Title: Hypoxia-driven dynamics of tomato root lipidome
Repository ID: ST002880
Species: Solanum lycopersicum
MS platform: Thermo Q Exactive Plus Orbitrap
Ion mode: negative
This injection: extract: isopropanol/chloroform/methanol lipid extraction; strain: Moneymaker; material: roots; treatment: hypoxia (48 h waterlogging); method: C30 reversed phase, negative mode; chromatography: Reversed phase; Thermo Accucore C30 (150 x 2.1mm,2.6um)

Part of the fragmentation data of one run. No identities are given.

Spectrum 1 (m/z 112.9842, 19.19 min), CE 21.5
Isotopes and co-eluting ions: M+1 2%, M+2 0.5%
Product m/z,I
68.9942,1.00
112.9842,0.09
69.4858,0.04

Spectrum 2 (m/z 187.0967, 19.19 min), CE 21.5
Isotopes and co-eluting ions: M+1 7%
Product m/z,I
187.0968,1.00
125.0958,0.46
159.8928,0.16
158.8920,0.14
143.8977,0.10
142.8970,0.10
126.0991,0.03
143.0696,0.02
169.0862,0.02
113.9243,0.01
99.9239,0.01
115.9191,0.01
59.0122,0.01
116.9272,0.01
118.0672,0.01

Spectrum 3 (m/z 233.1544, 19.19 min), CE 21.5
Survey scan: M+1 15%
Product m/z,I
233.1539,1.00
159.0648,0.02
201.9400,0.02
200.9395,0.02
83.0485,0.01
200.9014,0.01
188.9418,0.01
97.0642,0.01
144.9501,0.01
201.8639,0.01
53.0397,0.01

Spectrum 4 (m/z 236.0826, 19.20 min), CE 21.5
Product m/z,I
178.0399,1.00
176.0248,0.78
103.9189,0.37
174.0086,0.30
236.0833,0.23
203.9410,0.22
204.9393,0.14
91.9300,0.13
162.8922,0.12
52.9951,0.10

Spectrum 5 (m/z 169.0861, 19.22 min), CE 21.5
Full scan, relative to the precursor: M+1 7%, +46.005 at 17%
Product m/z,I
125.0958,1.00
169.0859,0.36
125.0592,0.11
71.0486,0.09
97.0644,0.06
123.0802,0.04

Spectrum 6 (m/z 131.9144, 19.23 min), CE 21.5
Product m/z,I
115.9193,1.00
99.9243,0.08
100.9320,0.05
58.0080,0.02

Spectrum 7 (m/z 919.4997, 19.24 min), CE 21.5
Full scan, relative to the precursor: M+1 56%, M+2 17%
Product m/z,I
611.2646,1.00
827.4944,0.49
579.1992,0.38
567.2730,0.29
583.2676,0.15
565.2599,0.13
535.2115,0.12
270.9680,0.08
67.9196,0.07
647.0425,0.07
688.9996,0.07
163.8129,0.07
777.3314,0.06
257.8534,0.06
188.9440,0.06
259.2653,0.05

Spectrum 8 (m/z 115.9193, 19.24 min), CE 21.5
Product m/z,I
115.9193,1.00
99.9243,0.12
70.4426,0.01

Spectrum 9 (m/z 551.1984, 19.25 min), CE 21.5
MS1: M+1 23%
Product m/z,I
112.9842,1.00
68.9941,0.12

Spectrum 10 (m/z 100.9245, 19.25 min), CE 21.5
Product m/z,I
100.9246,1.00
57.0329,0.02
67.9537,0.02

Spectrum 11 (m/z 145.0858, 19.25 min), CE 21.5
Product m/z,I
115.9193,1.00
100.9321,0.47
116.9192,0.10
101.0593,0.10
145.0855,0.08
83.0489,0.08
99.9244,0.06
101.9323,0.05
116.9272,0.04
99.0799,0.04
71.0249,0.04

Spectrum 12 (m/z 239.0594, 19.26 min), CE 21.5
Product m/z,I
223.0281,1.00
195.1385,0.62
206.9421,0.11
112.9846,0.06
154.0621,0.05
183.9111,0.04
